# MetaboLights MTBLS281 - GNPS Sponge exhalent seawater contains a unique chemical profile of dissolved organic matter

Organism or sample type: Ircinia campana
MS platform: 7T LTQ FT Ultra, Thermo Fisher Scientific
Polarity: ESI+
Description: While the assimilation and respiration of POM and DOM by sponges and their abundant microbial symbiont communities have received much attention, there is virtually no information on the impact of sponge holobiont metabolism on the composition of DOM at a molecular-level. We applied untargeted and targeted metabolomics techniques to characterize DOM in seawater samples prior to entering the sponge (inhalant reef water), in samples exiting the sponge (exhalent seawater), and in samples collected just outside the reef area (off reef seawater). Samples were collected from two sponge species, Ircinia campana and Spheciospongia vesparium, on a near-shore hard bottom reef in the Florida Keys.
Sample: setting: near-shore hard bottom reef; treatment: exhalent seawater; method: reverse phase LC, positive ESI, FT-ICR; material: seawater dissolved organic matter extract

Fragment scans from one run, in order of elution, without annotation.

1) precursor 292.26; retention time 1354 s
vs (> 70 %)	219.1825
s (30–70 %)	274.1052
m (10–30 %)	250.2141, 275.1354
w (≤ 10 %)	130.0930, 218.1047, 232.1702, 235.9477, 246.0208, 256.1156, 264.1975

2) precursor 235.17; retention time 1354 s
vs (> 70 %)	217.0459
s (30–70 %)	179.0642, 193.0334
m (10–30 %)	149.0677, 161.1969, 163.1326, 175.0418, 189.0274, 207.0256, 218.2065
w (≤ 10 %)	107.0917, 121.0333, 134.9226, 150.0932, 153.0372, 157.0953, 164.9568, 177.1133, 190.1324, 191.0299, 192.0482, 193.8707, 199.1431, 200.1880, 202.8523, 205.1112, 206.1229, 213.9904

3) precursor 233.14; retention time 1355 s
vs (> 70 %)	177.0177, 233.1381
s (30–70 %)	191.0335
m (10–30 %)	205.0187, 215.1072
w (≤ 10 %)	164.9310, 186.1207, 187.1397, 189.1428, 204.0606, 216.2095, 218.1610

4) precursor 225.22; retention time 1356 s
vs (> 70 %)	207.0443
m (10–30 %)	111.0039, 179.1994, 189.2098
w (≤ 10 %)	83.0933, 94.9471, 96.9649, 109.0983, 123.0103, 125.1485, 137.0994, 146.9953, 150.8946, 165.1562, 166.0242, 169.0793, 180.1185, 181.0207, 182.1181, 183.0753, 183.9264, 197.0832, 208.0181

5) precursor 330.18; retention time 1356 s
vs (> 70 %)	312.1169
m (10–30 %)	246.1761, 284.1324, 287.3109, 288.2412, 294.2248, 302.1551, 313.1249
w (≤ 10 %)	115.8886, 147.9889, 188.2242, 191.1283, 220.1726, 224.2700, 241.8929, 244.1723, 256.1087, 258.1725, 259.1593, 262.2301, 266.2236, 271.2771, 277.0132, 286.1902, 289.1983, 298.2496, 313.9727, 316.2569

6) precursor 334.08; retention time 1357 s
vs (> 70 %)	316.1183
s (30–70 %)	315.1321
m (10–30 %)	272.1018, 288.1185, 289.0262, 306.1988, 317.1802
w (≤ 10 %)	274.9944, 298.1696

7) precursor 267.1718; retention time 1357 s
vs (> 70 %)	212.1286, 250.0613
s (30–70 %)	210.9681
m (10–30 %)	98.9511, 154.8632, 155.8934, 224.1872, 232.0423
w (≤ 10 %)	147.8899, 170.0646, 186.0607, 195.7845, 209.1618, 215.1319, 221.9973, 223.0633, 225.2139, 226.1220, 226.9539, 234.9681, 240.2616, 247.1523, 251.0665, 254.0451

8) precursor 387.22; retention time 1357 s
vs (> 70 %)	331.1080
s (30–70 %)	369.1212
m (10–30 %)	340.9986, 359.2929
w (≤ 10 %)	229.1804, 247.2015, 257.2067, 263.1281, 271.0706, 285.0525, 330.1171, 351.1883

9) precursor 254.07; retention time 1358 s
vs (> 70 %)	236.0582
s (30–70 %)	235.1770
m (10–30 %)	88.0285, 148.0769, 179.0917, 179.8813, 183.0781, 194.2214, 195.1053, 197.0026, 208.1695, 209.0882, 209.9922, 211.1374, 213.2591, 218.1719, 225.9861
w (≤ 10 %)	136.8228, 138.9528, 147.0444, 157.9020, 186.0160, 196.1547, 198.0325, 219.2323, 230.9806, 237.1978, 239.1308

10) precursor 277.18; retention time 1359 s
vs (> 70 %)	221.0589, 259.1121
m (10–30 %)	165.0103, 203.1069, 217.1808, 231.0887, 235.2303, 249.2780, 260.1095
w (≤ 10 %)	145.1703, 161.1241, 167.1091, 171.1922, 201.0742, 209.2156, 218.1740, 220.2199, 233.2632, 234.1214, 236.1225, 241.2632

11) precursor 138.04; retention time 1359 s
vs (> 70 %)	95.9119
s (30–70 %)	97.0214
m (10–30 %)	110.1077, 120.1167, 121.0607
w (≤ 10 %)	68.9309, 82.0069, 95.0808

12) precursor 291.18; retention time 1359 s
vs (> 70 %)	249.2175, 273.1148
s (30–70 %)	203.1298, 205.1029
m (10–30 %)	162.9516, 175.1228, 184.1704, 189.0678, 217.1053, 219.2166, 231.1677, 245.2294, 247.1396, 263.3115, 274.1701
w (≤ 10 %)	151.0229, 170.0982, 171.0721, 177.0652, 191.1329, 204.2274, 215.1530, 227.0866, 235.1820, 240.2869, 246.1354, 258.8639, 272.1606

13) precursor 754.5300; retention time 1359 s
vs (> 70 %)	695.4341
m (10–30 %)	571.2999, 736.3049
w (≤ 10 %)	286.1339, 402.3860, 628.8441, 665.1025, 692.1670, 712.3258, 737.1508

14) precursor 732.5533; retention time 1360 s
vs (> 70 %)	345.4067, 518.9938, 689.0304
s (30–70 %)	316.2007, 398.2799, 530.2381, 548.2596, 549.9955, 573.0768, 575.8347, 590.3892, 601.4786, 605.6152, 613.0745, 651.2507, 664.6153, 669.0265, 685.1202, 690.9125, 696.1330, 714.3898
m (10–30 %)	268.9109, 328.1221, 355.8855, 511.9070, 532.1636, 578.5408, 710.6192

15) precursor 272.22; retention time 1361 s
vs (> 70 %)	254.0826
s (30–70 %)	89.9354, 236.1481
m (10–30 %)	214.1687, 216.0921, 226.1521, 228.2053, 229.1752, 230.1068, 244.0878, 255.2156
w (≤ 10 %)	121.0644, 135.0857, 159.9692, 173.1357, 183.0585, 184.1748, 193.9081, 198.1242, 199.0402, 202.1603, 211.0651, 212.1358, 213.1600, 218.1476, 227.0011, 240.0098, 257.2879

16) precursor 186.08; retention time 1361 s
vs (> 70 %)	167.9218
m (10–30 %)	125.9701, 127.0613, 137.9093, 143.9199
w (≤ 10 %)	59.9521, 130.1504, 140.0488, 158.0090

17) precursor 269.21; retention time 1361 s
vs (> 70 %)	251.1053
m (10–30 %)	223.1959, 241.0194
w (≤ 10 %)	141.0835, 169.1420, 187.1041, 198.9851, 207.1746, 209.1328, 213.0911, 224.2576, 233.1014, 237.1817, 254.0815

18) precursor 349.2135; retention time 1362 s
vs (> 70 %)	331.0853
m (10–30 %)	295.2420, 313.1142
w (≤ 10 %)	289.3070, 303.0415, 306.3680, 332.2454

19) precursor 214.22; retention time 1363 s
vs (> 70 %)	130.1041
m (10–30 %)	158.0170, 172.8299, 196.0805
w (≤ 10 %)	84.9937, 116.1011, 128.0834, 155.0477, 168.0926, 172.0706, 186.1517, 196.9703

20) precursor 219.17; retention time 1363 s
vs (> 70 %)	201.0522, 203.0511
s (30–70 %)	135.0580, 149.1742, 163.0101, 177.0212, 191.0629
m (10–30 %)	108.9443, 121.0888, 145.0440, 146.9471, 173.0616, 189.1517, 202.2380
w (≤ 10 %)	80.9935, 93.0468, 106.9870, 110.0106, 124.9557, 137.0889, 151.0680, 159.1709, 159.9826, 161.1221, 161.9730, 169.1423, 175.1181, 177.9052

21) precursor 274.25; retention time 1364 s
vs (> 70 %)	256.0883
s (30–70 %)	215.0146, 232.0368, 256.9583
m (10–30 %)	189.9890, 196.0690, 202.2196, 228.0854, 231.2630, 237.8361, 245.2285, 246.2142
w (≤ 10 %)	147.0793, 151.0956, 157.9777, 176.1850, 178.0139, 183.2260, 213.2201, 216.1194, 217.0179, 218.0306, 230.2232, 233.2966, 242.0858, 242.8316, 247.0149, 258.9814

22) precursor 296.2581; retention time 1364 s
vs (> 70 %)	278.0768
s (30–70 %)	255.1617, 279.1738
m (10–30 %)	254.1333, 260.1615, 268.0311
w (≤ 10 %)	168.0832, 175.0573, 194.0253, 214.0801, 220.2430, 222.0236, 226.2278, 236.1223, 237.2440, 238.9033, 241.0778, 250.0935, 252.1631, 253.1965, 269.0560, 282.3537

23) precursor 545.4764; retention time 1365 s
vs (> 70 %)	255.0856
s (30–70 %)	527.1367
m (10–30 %)	273.0531, 481.1532, 484.3408, 500.2045, 501.1500, 509.0740, 528.1727
w (≤ 10 %)	171.2022, 243.1351, 272.0967, 319.2770, 368.3292, 381.1120, 387.0995, 399.2524, 447.2009, 449.4179, 457.2780, 465.6684, 486.1216, 491.4261, 499.3070, 504.7158, 515.2393, 517.3720, 526.4487

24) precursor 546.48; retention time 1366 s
vs (> 70 %)	256.0736, 528.1183, 529.3428
s (30–70 %)	255.1279, 418.4372, 487.3479, 502.3649, 503.3865
m (10–30 %)	199.9150, 218.0871, 270.2513, 272.8068, 293.3433, 334.2397, 382.2301, 400.0655, 405.4257, 447.0757, 450.1587, 473.0693, 483.4658, 484.2677, 489.2969, 497.3628, 509.2677, 510.0637, 515.1101, 517.3436

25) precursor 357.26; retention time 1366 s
vs (> 70 %)	339.2346
m (10–30 %)	293.2808, 311.2415, 321.1526, 325.1195, 338.2954, 340.1977
w (≤ 10 %)	148.9342, 217.0751, 239.2238, 246.2666, 256.2634, 257.3105, 260.8027, 275.0839, 279.2390, 286.3542, 295.1429, 297.2138, 298.2440, 304.2343, 313.1635, 314.2463, 315.1692, 316.0514, 327.9479, 328.9588, 342.2820

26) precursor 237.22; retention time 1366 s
vs (> 70 %)	219.1980
m (10–30 %)	149.0516
w (≤ 10 %)	94.9697, 109.0279, 121.0269, 123.0845, 137.1789, 163.0712, 176.9949, 178.0689, 181.0992, 191.0526, 194.9643, 209.1122

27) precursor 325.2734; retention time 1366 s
vs (> 70 %)	269.1278, 307.1188
s (30–70 %)	196.9660
m (10–30 %)	268.0607, 289.1996
w (≤ 10 %)	151.1248, 169.0679, 179.1029, 198.1908, 215.0157, 243.2312, 265.0891, 266.2642, 271.2035, 279.1421, 280.3129, 281.2108, 283.0094, 307.9810

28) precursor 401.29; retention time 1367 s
vs (> 70 %)	383.2064
s (30–70 %)	355.1230
m (10–30 %)	203.0259, 255.1699, 273.2702, 331.1027, 341.1857, 356.2590, 357.0662, 365.1294, 373.2575, 384.2174
w (≤ 10 %)	210.1633, 221.1480, 262.2092, 289.0720, 295.2919, 297.2012, 313.2407, 319.2464, 322.0410, 329.0574, 333.2360, 342.1767, 353.3122, 359.0425, 360.0708, 363.1080

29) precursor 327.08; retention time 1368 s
vs (> 70 %)	214.9772, 233.0376, 309.0358
s (30–70 %)	229.0641
m (10–30 %)	151.9614, 153.0271, 227.9832, 251.1310, 281.1415, 291.2561
w (≤ 10 %)	151.1180, 171.1495, 175.0977, 188.9649, 199.1995, 202.2495, 213.1784, 215.9941, 220.8355, 225.0014, 227.0926, 240.0387, 257.1158, 268.0369, 270.2895, 273.1291, 283.1010, 310.1044

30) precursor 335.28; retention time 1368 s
vs (> 70 %)	195.0337
s (30–70 %)	317.1115
w (≤ 10 %)	133.0314, 177.0123, 274.8938, 288.8863, 291.2433, 299.1307, 307.1785, 318.1312
